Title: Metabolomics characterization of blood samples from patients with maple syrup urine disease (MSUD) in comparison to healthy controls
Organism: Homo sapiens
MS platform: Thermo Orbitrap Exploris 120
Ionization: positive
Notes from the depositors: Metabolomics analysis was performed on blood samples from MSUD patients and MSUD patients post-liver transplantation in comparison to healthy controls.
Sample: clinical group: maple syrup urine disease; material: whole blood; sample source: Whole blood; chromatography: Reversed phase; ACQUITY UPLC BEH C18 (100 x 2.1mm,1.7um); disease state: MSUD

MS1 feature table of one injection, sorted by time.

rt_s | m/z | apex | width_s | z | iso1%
32 | 102.055 | 8.5e5 | 3 | - | -
32 | 225.016 | 4.9e5 | 3 | - | -
32 | 134.045 | 2.9e5 | 4 | - | -
32 | 260.053 | 2.7e5 | 3 | - | -
32 | 191.066 | 2.4e5 | 2 | - | -
32 | 199.101 | 2.2e5 | 4 | 1 | 22
32 | 183.086 | 1.8e5 | 3 | - | -
32 | 144.102 | 1.6e5 | 3 | - | -
32 | 305.109 | 1.3e5 | 3 | - | -
32 | 308.109 | 1.3e5 | 4 | - | -
32 | 288.075 | 1.2e5 | 2 | - | -
32 | 144.066 | 1.2e5 | 6 | - | -
32 | 350.085 | 1.2e5 | 2 | - | -
32 | 296.020 | 1.0e5 | 2 | - | -
32 | 303.048 | 8.8e4 | 3 | - | -
32 | 97.029 | 8.0e5 | 3 | - | -
32 | 84.044 | 3.6e5 | 4 | - | -
32 | 103.039 | 2.9e5 | 3 | - | -
32 | 117.066 | 2.3e5 | 2 | - | -
32 | 74.060 | 2.0e5 | 3 | - | -
32 | 309.129 | 1.9e5 | 3 | - | -
32 | 151.144 | 1.8e5 | 2 | - | -
32 | 333.058 | 1.7e5 | 3 | - | -
32 | 408.090 | 1.3e5 | 2 | - | -
32 | 349.208 | 8.7e4 | 2 | - | -
32 | 145.050 | 1.3e6 | 2 | 1 | 7
32 | 127.039 | 1.1e6 | 3 | 1 | 9
32 | 166.053 | 7.4e5 | 3 | - | -
32 | 101.096 | 4.3e5 | 4 | - | -
32 | 252.108 | 3.4e5 | 2 | - | -
32 | 260.135 | 1.9e5 | 1 | - | -
32 | 278.098 | 1.0e5 | 3 | - | -
32 | 299.062 | 1.0e5 | 2 | - | -
32 | 180.087 | 1.4e6 | 3 | 1 | 8
32 | 212.043 | 1.2e6 | 3 | - | -
32 | 171.005 | 6.5e5 | 3 | - | -
32 | 160.097 | 6.0e5 | 3 | 1 | 8
32 | 243.026 | 5.8e5 | 5 | - | -
32 | 187.000 | 3.9e5 | 5 | - | -
32 | 159.051 | 3.0e5 | 3 | - | -
32 | 222.097 | 2.8e5 | 6 | - | -
32 | 115.087 | 1.3e5 | 2 | - | -
32 | 374.042 | 1.3e5 | 3 | - | -
32 | 414.045 | 1.2e5 | 2 | - | -
32 | 284.053 | 1.1e5 | 3 | - | -
32 | 102.092 | 1.1e5 | 2 | - | -
32 | 342.140 | 1.1e5 | 4 | - | -
32 | 294.003 | 9.5e4 | 2 | - | -
32 | 173.021 | 9.4e4 | 3 | - | -
33 | 94.065 | 3.2e5 | 2 | - | -
33 | 340.081 | 2.8e5 | 3 | - | -
33 | 117.055 | 2.6e5 | 10 | - | -
33 | 308.091 | 2.1e5 | 7 | - | -
33 | 347.167 | 2.0e5 | 4 | - | -
33 | 277.032 | 1.6e5 | 4 | - | -
33 | 182.048 | 1.5e5 | 2 | - | -
33 | 113.000 | 1.3e5 | 3 | - | -
33 | 432.171 | 1.1e5 | 2 | - | -
33 | 246.145 | 1.1e5 | 1 | - | -
33 | 356.076 | 2.7e5 | 4 | 1 | 16
33 | 447.068 | 2.4e5 | 2 | - | -
33 | 297.083 | 1.9e5 | 21 | - | -
33 | 490.177 | 1.9e5 | 2 | - | -
33 | 174.087 | 1.3e5 | 4 | - | -
33 | 462.182 | 1.2e5 | 2 | - | -
33 | 168.990 | 1.2e5 | 4 | - | -
33 | 445.087 | 1.1e5 | 3 | - | -
33 | 242.125 | 1.1e5 | 1 | - | -
33 | 341.003 | 9.5e5 | 15 | - | -
33 | 381.079 | 5.5e5 | 2 | 1 | 16
33 | 365.105 | 4.7e5 | 3 | 1 | 14
33 | 489.115 | 3.2e5 | 3 | 1 | 21
33 | 265.023 | 3.0e5 | 3 | - | -
33 | 310.113 | 2.1e5 | 4 | - | -
33 | 338.065 | 1.9e5 | 4 | - | -
33 | 441.101 | 1.3e5 | 2 | - | -
33 | 270.967 | 1.3e5 | 4 | - | -
33 | 284.080 | 1.1e5 | 3 | - | -
33 | 423.090 | 1.1e5 | 2 | - | -
33 | 223.081 | 1.1e5 | 5 | - | -
33 | 322.993 | 1.5e6 | 16 | - | -
33 | 360.150 | 1.2e6 | 3 | 1 | 15
33 | 119.090 | 1.2e6 | 2 | - | -
33 | 170.033 | 4.4e5 | 2 | - | -
33 | 245.136 | 3.6e5 | 2 | - | -
33 | 245.061 | 1.8e5 | 3 | - | -
33 | 262.103 | 1.7e5 | 4 | - | -
33 | 250.153 | 1.7e5 | 3 | - | -
33 | 230.079 | 1.6e5 | 3 | - | -
34 | 104.071 | 7.5e5 | 3 | - | -
34 | 154.059 | 2.2e5 | 2 | - | -
34 | 126.055 | 1.9e5 | 5 | - | -
34 | 526.073 | 1.3e5 | 2 | - | -
34 | 138.055 | 9.2e5 | 2 | - | -
34 | 323.145 | 8.4e5 | 3 | 1 | 14
34 | 608.148 | 1.4e5 | 2 | - | -
34 | 291.166 | 1.2e5 | 2 | - | -
34 | 493.063 | 9.8e4 | 1 | - | -
34 | 136.048 | 8.7e4 | 2 | - | -
34 | 381.986 | 7.4e5 | 14 | - | -
34 | 477.079 | 4.3e5 | 2 | 1 | 19
34 | 383.965 | 2.6e5 | 5 | - | -
34 | 269.124 | 2.3e5 | 2 | - | -
34 | 306.093 | 2.0e5 | 3 | - | -
34 | 688.126 | 1.6e5 | 2 | - | -
34 | 353.036 | 1.4e5 | 4 | - | -
34 | 513.056 | 1.2e5 | 2 | - | -
34 | 305.134 | 1.0e5 | 2 | - | -
34 | 187.071 | 9.9e4 | 4 | - | -
34 | 264.143 | 8.8e4 | 2 | - | -
34 | 74.096 | 6.8e5 | 4 | - | -
34 | 186.076 | 6.8e5 | 3 | - | -
34 | 205.082 | 2.8e5 | 2 | - | -
34 | 162.076 | 2.5e5 | 3 | - | -
34 | 117.068 | 2.0e5 | 2 | - | -
34 | 482.198 | 1.3e5 | 2 | - | -
34 | 225.060 | 1.2e5 | 18 | - | -
34 | 191.019 | 1.2e5 | 3 | - | -
35 | 204.087 | 1.4e6 | 5 | 1 | 11
35 | 344.014 | 4.5e5 | 12 | - | -
35 | 121.065 | 2.8e5 | 7 | - | -
35 | 102.055 | 2.1e5 | 10 | - | -
35 | 143.034 | 1.9e5 | 4 | - | -
35 | 114.055 | 1.4e5 | 4 | - | -
35 | 244.079 | 1.3e5 | 4 | - | -
35 | 170.081 | 1.3e5 | 28 | - | -
35 | 113.024 | 1.1e5 | 6 | - | -
35 | 226.056 | 9.2e4 | 1 | - | -
35 | 223.064 | 9.2e5 | 21 | - | -
35 | 317.056 | 3.5e5 | 6 | - | -
35 | 769.170 | 2.5e5 | 2 | - | -
35 | 383.983 | 2.0e5 | 4 | - | -
35 | 716.259 | 1.9e5 | 1 | - | -
35 | 708.256 | 1.8e5 | 5 | 1 | 43
35 | 168.066 | 1.4e5 | 3 | - | -
35 | 546.203 | 1.3e5 | 4 | - | -
35 | 157.024 | 1.2e5 | 4 | - | -
35 | 615.236 | 1.1e5 | 2 | - | -
35 | 178.071 | 9.2e4 | 5 | - | -
35 | 609.147 | 9.0e4 | 3 | - | -
35 | 70.065 | 1.3e6 | 2 | - | -
35 | 638.100 | 1.3e6 | 5 | 1 | 29
35 | 230.113 | 7.1e5 | 3 | - | -
35 | 182.102 | 5.4e5 | 3 | - | -
35 | 293.118 | 4.7e5 | 2 | - | -
35 | 187.058 | 4.5e5 | 3 | - | -
35 | 219.098 | 4.0e5 | 3 | - | -
35 | 99.044 | 3.5e5 | 5 | - | -
35 | 641.109 | 3.3e5 | 4 | - | -
35 | 443.986 | 2.7e5 | 5 | - | -
35 | 165.076 | 2.4e5 | 3 | - | -
35 | 345.106 | 2.3e5 | 2 | - | -
35 | 87.044 | 2.1e5 | 3 | - | -
35 | 157.061 | 2.1e5 | 4 | - | -
35 | 282.279 | 1.6e5 | 8 | - | -
35 | 319.125 | 1.4e5 | 3 | - | -
35 | 91.057 | 1.2e5 | 2 | - | -
35 | 636.105 | 1.2e5 | 4 | - | -
35 | 73.526 | 1.2e5 | 2 | - | -
35 | 676.057 | 1.1e5 | 4 | - | -
35 | 636.246 | 1.1e5 | 3 | - | -
35 | 870.309 | 1.0e5 | 5 | - | -
35 | 403.111 | 9.8e4 | 3 | - | -
36 | 188.103 | 7.3e5 | 4 | - | -
36 | 191.103 | 6.1e5 | 4 | - | -
36 | 69.033 | 5.2e5 | 3 | - | -
36 | 218.085 | 1.4e5 | 3 | - | -
36 | 249.028 | 1.4e5 | 4 | - | -
36 | 214.119 | 1.4e5 | 3 | - | -
36 | 461.073 | 1.3e5 | 3 | - | -
36 | 179.627 | 1.3e5 | 4 | - | -
36 | 129.055 | 8.9e5 | 4 | 1 | 9
36 | 130.086 | 6.8e5 | 3 | - | -
36 | 930.191 | 3.9e5 | 4 | 1 | 46
36 | 515.220 | 2.2e5 | 3 | - | -
36 | 674.077 | 2.0e5 | 5 | - | -
36 | 323.996 | 1.3e5 | 5 | - | -
36 | 643.105 | 1.1e5 | 4 | - | -
36 | 147.065 | 9.8e4 | 5 | - | -
36 | 145.105 | 8.5e5 | 1 | - | -
36 | 543.132 | 1.6e5 | 5 | - | -
36 | 238.092 | 1.3e5 | 4 | - | -
36 | 607.158 | 1.2e5 | 3 | - | -
36 | 130.905 | 1.2e5 | 39 | - | -
36 | 519.300 | 1.0e5 | 2 | - | -
36 | 134.027 | 5.3e5 | 4 | - | -
36 | 188.115 | 5.1e5 | 3 | 2 | 21
36 | 384.150 | 3.0e5 | 4 | - | -
36 | 347.017 | 2.9e5 | 4 | - | -
36 | 337.160 | 2.4e5 | 5 | - | -
36 | 585.189 | 2.4e5 | 4 | - | -
36 | 69.070 | 1.8e5 | 17 | - | -
36 | 276.119 | 1.7e5 | 3 | - | -
36 | 361.165 | 1.6e5 | 2 | - | -
36 | 224.113 | 1.2e5 | 5 | - | -
36 | 111.044 | 1.2e5 | 5 | - | -
36 | 253.084 | 1.0e5 | 5 | - | -
37 | 275.171 | 1.4e6 | 2 | 1 | 11
37 | 247.093 | 5.7e5 | 6 | - | -
37 | 175.031 | 3.4e5 | 13 | - | -
